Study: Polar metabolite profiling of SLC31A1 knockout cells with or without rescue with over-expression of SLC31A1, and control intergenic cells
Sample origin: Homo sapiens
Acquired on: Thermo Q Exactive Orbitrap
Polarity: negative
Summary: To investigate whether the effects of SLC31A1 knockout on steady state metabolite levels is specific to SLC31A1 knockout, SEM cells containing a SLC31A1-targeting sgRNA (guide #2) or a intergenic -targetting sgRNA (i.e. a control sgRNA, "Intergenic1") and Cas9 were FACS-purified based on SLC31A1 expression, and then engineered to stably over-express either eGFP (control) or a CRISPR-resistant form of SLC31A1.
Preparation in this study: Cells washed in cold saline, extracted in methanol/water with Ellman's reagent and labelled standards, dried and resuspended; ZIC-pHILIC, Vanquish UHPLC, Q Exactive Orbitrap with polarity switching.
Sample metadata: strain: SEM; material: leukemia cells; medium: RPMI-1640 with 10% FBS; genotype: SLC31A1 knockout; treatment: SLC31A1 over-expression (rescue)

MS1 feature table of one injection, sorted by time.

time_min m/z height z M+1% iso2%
14.26 134.047 1.1e6 - - -
14.26 112.004 7.4e5 - - -
14.29 192.911 1.7e6 - - -
14.29 219.015 3.3e5 - - -
14.34 245.971 3.4e5 - - -
14.53 347.026 1.6e6 1 14 3
14.53 105.019 1.3e6 - - -
14.56 135.030 1.6e6 - - -
14.56 138.020 1.5e6 - - -
14.64 196.976 2.5e6 - - -
14.64 213.999 3.4e5 - - -
14.69 196.903 1.4e6 - - -
14.69 138.020 1.4e6 - - -
14.69 105.019 1.3e6 - - -
14.72 442.933 1.2e6 1 24 12
14.83 76.970 3.2e6 - - -
14.83 95.980 2.0e6 - - -
14.83 96.977 1.4e6 - - -
14.83 105.019 1.2e6 - - -
14.83 270.889 9.2e5 - - -
14.88 138.020 1.6e6 - - -
14.91 112.937 8.7e5 - - -
14.91 149.009 7.8e5 - - -
14.91 152.989 4.2e5 - - -
14.94 105.019 1.2e6 1 5 -
15.05 258.921 4.9e5 - - -
15.07 96.977 1.5e6 - - -
15.07 428.838 4.2e5 - - -
15.09 350.861 2.9e6 1 27 -
15.10 273.883 3.8e6 - - -
15.10 274.881 1.6e6 - - -
15.10 94.993 3.2e5 - - -
15.13 105.019 1.2e6 - - -
15.18 116.929 4.0e6 - - -
15.26 95.980 2.0e6 - - -
15.26 352.858 3.9e5 - - -
15.26 135.945 3.7e5 - - -
15.32 80.965 8.2e5 - - -
15.32 138.988 3.7e5 - - -
15.37 105.019 1.1e6 - - -
15.40 372.004 3.9e5 1 14 -
15.43 238.892 1.2e6 - - -
15.45 138.020 1.4e6 - - -
15.48 94.993 3.5e5 - - -
15.56 95.980 1.8e6 - - -
15.62 105.019 1.1e6 - - -
15.64 95.980 2.1e6 - - -
15.67 410.989 3.3e5 - - -
15.67 94.993 3.3e5 - - -
15.70 510.886 1.0e6 1 23 10
15.70 322.980 3.7e5 - - -
15.72 105.019 1.1e6 - - -
15.75 95.980 2.0e6 - - -
15.75 138.020 1.5e6 - - -
15.78 96.978 1.4e6 - - -
15.78 362.993 1.3e6 - - -
15.78 198.954 6.9e5 - - -
15.78 94.984 3.4e5 - - -
15.83 328.925 3.5e5 - - -
15.86 94.993 3.5e5 - - -
15.91 138.988 3.6e5 - - -
15.93 444.948 9.4e5 - - -
15.94 383.950 4.9e5 1 20 10
15.94 279.000 4.9e5 1 11 -
16.00 105.019 1.1e6 - - -
16.00 141.002 4.5e5 - - -
16.10 351.003 3.3e5 1 16 -
16.16 105.019 1.0e6 - - -
16.21 214.983 9.5e5 - - -
16.23 271.987 5.6e5 - - -
16.30 80.965 7.6e5 - - -
16.32 95.980 2.0e6 - - -
16.35 406.903 3.7e5 - - -
16.49 94.993 3.7e5 - - -
16.54 138.988 3.6e5 - - -
16.57 76.970 2.7e6 - - -
16.57 138.020 1.2e6 - - -
16.68 146.966 9.7e5 - - -
16.73 138.020 1.2e6 - - -
16.73 105.019 1.0e6 - - -
16.73 94.993 3.9e5 - - -
16.87 198.004 1.7e6 - - -
16.87 138.020 1.3e6 - - -
16.87 135.030 9.5e5 - - -
17.14 105.019 9.9e5 - - -
17.14 235.954 4.0e5 - - -
17.17 100.986 9.8e5 - - -
17.17 146.966 6.6e5 - - -
17.28 313.931 4.8e5 - - -
17.30 105.019 9.1e5 1 4 -
17.33 94.993 4.5e5 - - -
17.39 95.980 1.8e6 - - -
17.47 146.966 2.0e6 - - -
17.52 80.012 1.2e6 - - -
17.58 101.981 5.8e5 - - -
17.63 416.947 8.9e5 1 15 -
17.68 232.925 9.4e5 - - -
17.68 286.891 9.2e5 - - -
17.68 438.929 6.7e5 1 26 -
17.68 260.952 5.5e5 - - -
17.71 180.926 1.0e6 - - -
17.71 230.947 4.6e5 - - -
17.71 227.966 3.3e5 - - -
17.74 392.855 8.0e5 - - -
17.74 82.975 5.4e5 - - -
17.74 482.857 3.9e5 - - -
17.76 144.975 3.1e6 - - -
17.76 314.900 2.6e6 - - -
17.76 579.811 1.1e6 - - -
17.76 124.002 1.0e6 - - -
17.76 162.953 1.0e6 - - -
17.76 162.967 9.8e5 - - -
17.76 246.898 7.9e5 - - -
17.76 228.917 6.1e5 - - -
17.76 360.893 5.5e5 - - -
17.76 384.876 5.2e5 - - -
17.76 866.721 4.6e5 - - -
17.76 540.821 3.5e5 - - -
17.76 222.916 3.1e5 - - -
17.79 402.872 2.7e6 1 18 -
17.79 484.851 1.9e6 - - -
17.79 772.746 1.4e6 - - -
17.79 256.927 1.3e6 - - -
17.79 826.731 1.2e6 - - -
17.79 352.863 8.6e5 - - -
17.79 508.835 7.8e5 - - -
17.79 416.900 5.2e5 - - -
17.79 898.705 4.9e5 - - -
17.79 434.856 4.0e5 - - -
17.79 295.405 3.9e5 - - -
17.79 183.984 3.9e5 - - -
17.79 293.925 3.7e5 - - -
17.81 877.708 3.2e6 - - -
17.81 368.384 3.0e6 - - -
17.81 547.829 1.9e6 - - -
17.81 719.765 1.8e6 - - -
17.81 931.694 1.4e6 - - -
17.81 789.405 1.1e6 - - -
17.81 402.884 7.9e5 - - -
17.81 334.917 7.2e5 - - -
17.81 82.975 5.9e5 - - -
17.81 270.942 5.9e5 - - -
17.81 732.092 5.8e5 - - -
17.81 124.972 5.7e5 - - -
17.81 759.758 5.6e5 1 67 -
17.81 280.948 4.0e5 - - -
17.81 860.714 3.6e5 - - -
17.81 574.820 3.6e5 - - -
17.81 76.200 3.4e5 - - -
17.81 325.957 3.3e5 - - -
17.81 70.312 3.2e5 - - -
17.83 336.901 2.7e6 1 8 -
17.84 229.935 3.8e6 - - -
17.84 908.707 3.0e6 1 13 -
17.84 453.851 2.9e6 - - -
17.84 825.730 2.6e6 - - -
17.84 368.884 2.4e6 - - -
17.84 387.879 2.0e6 - - -
17.84 633.295 1.6e6 2 67 -
17.84 802.738 1.6e6 - - -
17.84 838.057 1.5e6 - - -
17.84 228.923 1.4e6 - - -
17.84 873.378 1.4e6 - - -
17.84 343.896 1.1e6 - - -
17.84 162.967 1.1e6 - - -
17.84 400.847 1.0e6 - - -
17.84 204.970 8.8e5 - - -
17.84 878.209 8.7e5 - - -
17.84 123.971 6.9e5 - - -
17.84 237.932 6.8e5 - - -
17.84 898.206 6.7e5 - - -
17.84 481.857 6.4e5 - - -
17.84 895.701 5.7e5 - - -
17.84 79.865 4.9e5 - - -
17.84 297.915 4.6e5 - - -
17.84 103.413 4.5e5 - - -
17.84 414.882 4.2e5 - - -
17.84 102.990 4.1e5 - - -
17.84 873.711 4.0e5 3 80 -
17.84 79.864 3.9e5 - - -
17.84 103.412 3.5e5 - - -
17.84 187.960 3.4e5 - - -
17.84 187.955 3.4e5 - - -
17.84 161.976 3.4e5 - - -
17.84 469.851 3.1e5 - - -
17.87 272.922 2.1e6 - - -
17.87 296.919 1.6e6 - - -
17.87 335.398 1.6e6 - - -
17.87 277.925 1.6e6 - - -
17.87 792.242 1.4e6 2 61 -
17.87 362.892 1.3e6 - - -
17.87 772.246 1.2e6 - - -
17.87 983.672 1.1e6 - - -
17.87 845.224 1.1e6 - - -
17.87 548.830 1.1e6 - - -
17.87 520.846 9.9e5 - - -
17.87 705.772 9.6e5 - - -
17.87 754.083 8.8e5 - - -
17.87 767.413 8.4e5 - - -
17.87 228.941 6.8e5 - - -
17.87 683.441 6.3e5 - - -
17.87 372.957 5.5e5 - - -
17.87 205.966 5.2e5 - - -
17.87 182.923 5.1e5 - - -
17.87 271.938 4.9e5 - - -
17.87 220.919 4.8e5 - - -
17.87 165.973 3.7e5 - - -
17.87 696.771 3.7e5 - - -
17.87 73.978 3.3e5 - - -
17.89 354.893 1.4e6 - - -
17.89 489.854 4.5e5 - - -
17.89 970.683 3.3e6 1 14 -
17.89 692.783 3.1e6 1 10 -
17.89 246.942 2.5e6 - - -
17.89 686.278 2.3e6 2 70 -
17.89 442.865 2.1e6 - - -
17.89 739.260 1.8e6 - - -
17.89 164.964 1.7e6 - - -
17.89 666.282 1.6e6 1 15 -
17.89 719.263 1.3e6 - - -
17.89 254.928 1.2e6 - - -
17.89 626.811 9.4e5 - - -
17.89 91.639 8.2e5 - - -
17.89 878.709 7.4e5 - - -
17.89 91.638 6.1e5 - - -
17.89 944.020 5.8e5 - - -
17.89 310.935 5.3e5 - - -
17.89 449.861 5.2e5 - - -
17.89 101.989 5.0e5 - - -
17.89 314.919 4.7e5 - - -
17.89 454.352 4.7e5 - - -
17.89 555.826 4.3e5 - - -
17.89 311.930 3.4e5 - - -
17.92 897.704 3.5e6 - - -
17.92 145.984 3.5e6 - - -
17.92 401.370 3.1e6 - - -
17.92 348.388 2.9e6 2 52 -
17.92 230.936 2.7e6 - - -
17.92 950.686 2.0e6 - - -
17.92 613.299 1.8e6 1 9 -
17.92 526.829 1.6e6 - - -
17.92 825.228 1.5e6 - - -
17.92 156.955 1.4e6 - - -
17.92 860.048 1.3e6 - - -
17.92 560.317 1.2e6 - - -
17.92 586.818 1.1e6 - - -
17.92 895.368 1.1e6 - - -
17.92 917.700 1.0e6 - - -
17.92 171.960 9.2e5 - - -
17.92 334.918 8.0e5 - - -
17.92 932.694 7.9e5 - - -
17.92 468.856 7.7e5 - - -
17.92 811.737 7.3e5 - - -
17.92 262.919 5.1e5 - - -
17.92 100.002 5.0e5 - - -
17.92 268.940 4.8e5 - - -
17.92 966.010 4.4e5 - - -
17.92 363.887 4.4e5 - - -
17.92 440.892 4.2e5 - - -
17.92 400.890 3.7e5 - - -
17.92 84.009 3.4e5 - - -
17.95 441.864 3.5e6 - - -
17.95 163.963 2.0e6 - - -
17.95 334.876 1.1e6 - - -
17.95 739.760 8.9e5 - - -
17.95 547.327 6.8e5 - - -
17.95 845.723 6.2e5 - - -
17.95 313.918 6.1e5 - - -
17.95 211.953 6.1e5 - - -
17.95 268.910 6.1e5 - - -
17.95 259.985 4.5e5 - - -
17.95 294.886 4.3e5 - - -
17.95 173.957 4.0e5 - - -
17.95 454.853 3.7e5 - - -
17.97 134.973 1.6e6 - - -
17.97 294.921 1.4e6 - - -
17.97 296.908 1.1e6 - - -
17.97 389.878 6.3e5 - - -
17.97 484.868 4.3e5 - - -
17.97 100.987 4.3e5 - - -
17.97 376.907 4.3e5 - - -
17.97 456.940 4.0e5 - - -
17.97 188.930 3.9e5 - - -
17.97 334.870 3.8e5 - - -
17.97 646.789 3.4e5 - - -
17.97 417.862 3.2e5 - - -
18.00 162.953 1.2e6 - - -
18.00 188.956 1.2e6 - - -
18.00 242.945 6.4e5 - - -
18.00 191.950 4.5e5 - - -
18.03 334.880 9.8e5 - - -
18.03 222.927 6.1e5 - - -
18.03 82.975 4.7e5 - - -
18.03 378.903 4.3e5 - - -
18.03 226.018 4.1e5 - - -
18.03 374.889 3.4e5 - - -
18.05 190.955 1.5e6 - - -
18.05 124.002 8.2e5 - - -
18.07 640.781 1.3e6 1 13 -
18.08 138.941 1.3e6 - - -
18.08 726.749 1.1e6 - - -
18.08 693.762 9.9e5 1 20 -
18.08 567.802 8.0e5 - - -
18.08 746.745 7.8e5 - - -
18.08 799.727 7.5e5 - - -
18.08 779.730 6.7e5 - - -
18.08 852.709 4.9e5 - - -
18.08 832.713 4.3e5 - - -
18.08 674.268 3.3e5 2 59 -
18.08 200.957 3.2e5 - - -
18.10 620.784 1.1e6 1 19 -
18.11 840.700 2.3e6 1 11 -
18.11 734.736 1.3e6 - - -
18.11 673.767 1.2e6 1 17 -
18.11 946.664 1.0e6 - - -
18.11 162.967 7.6e5 - - -
18.11 461.838 7.2e5 - - -
18.11 708.757 5.9e5 - - -
18.11 648.768 5.6e5 1 17 -
18.11 774.728 4.6e5 - - -
18.11 356.375 4.1e5 - - -
18.12 355.873 3.6e6 1 9 -
18.12 375.869 2.5e6 1 18 -
18.13 628.771 4.2e6 1 9 11
18.13 342.883 1.8e6 1 12 -
18.13 668.764 1.1e6 1 11 18
18.13 496.828 9.1e5 - - -
18.13 880.692 6.8e5 - - -
18.13 681.753 5.4e5 1 24 -
18.13 409.357 5.1e5 - - -
18.13 962.637 4.6e5 - - -
18.13 701.750 4.5e5 - - -
18.13 554.812 3.7e5 - - -
18.15 575.789 3.3e5 1 29 -
18.16 95.986 2.9e6 - - -
18.16 363.860 1.5e6 - - -
18.16 856.674 8.6e5 - - -
18.16 750.710 7.3e5 - - -
18.16 288.896 6.2e5 - - -
18.16 469.824 5.7e5 - - -
18.16 96.977 5.5e5 - - -
18.16 162.968 4.6e5 - - -
18.16 689.741 4.6e5 1 38 -
18.16 656.755 4.3e5 1 23 19
18.16 500.825 4.3e5 - - -
18.16 636.758 4.1e5 1 22 -
18.16 583.776 3.8e5 - - -
18.16 762.717 3.2e5 - - -
18.18 538.781 3.4e6 1 6 18
18.18 578.774 2.3e6 1 5 13
18.18 644.746 1.9e6 1 15 -
18.18 424.830 1.1e6 1 25 -
18.18 383.856 9.4e5 1 19 -
18.18 328.888 7.4e5 - - -
18.18 205.917 7.3e5 - - -
18.18 872.647 5.8e5 - - -
18.18 684.738 5.7e5 - - -
18.18 766.684 5.2e5 - - -
18.18 101.981 4.6e5 - - -
18.18 700.712 4.3e5 - - -
18.18 724.730 3.6e5 - - -
18.18 485.798 3.2e5 - - -
18.20 660.720 9.7e5 1 20 27
18.20 371.847 7.3e5 1 19 -
18.21 391.844 3.6e5 - - -
18.21 516.799 3.5e5 - - -
18.21 716.686 3.1e5 - - -
18.23 594.748 1.3e6 1 6 27
18.24 488.783 3.5e6 1 6 27
18.24 554.755 2.4e6 1 7 22
18.24 206.911 2.1e6 - - -
18.24 180.932 1.5e6 - - -
18.24 300.872 1.2e6 - - -
18.24 222.924 9.0e5 - - -
18.24 161.958 8.6e5 - - -
18.24 676.693 8.6e5 1 17 25
18.24 246.910 4.7e5 - - -
18.24 440.803 4.1e5 - - -
18.24 344.862 4.0e5 - - -
18.24 206.917 3.3e5 - - -
18.26 610.721 8.8e5 1 4 41
18.26 200.942 2.9e6 1 3 10
18.26 156.952 2.6e6 - - -
18.26 504.757 2.2e6 1 6 36
18.26 570.729 1.7e6 1 7 30
18.26 140.940 1.0e6 - - -
18.26 304.870 6.6e5 - - -
18.26 548.747 3.8e5 - - -
18.26 316.846 3.5e5 - - -
18.26 238.897 3.3e5 - - -
18.28 692.668 4.2e5 1 15 50
18.29 464.764 3.1e6 1 5 32
18.29 520.731 1.1e6 - - -
18.29 586.703 9.7e5 1 7 33
18.29 97.984 7.3e5 - - -
18.29 221.891 6.5e5 - - -
18.29 196.906 5.5e5 - - -
18.29 626.695 5.3e5 - - -
18.29 222.891 3.5e5 - - -
18.29 708.641 3.2e5 - - -
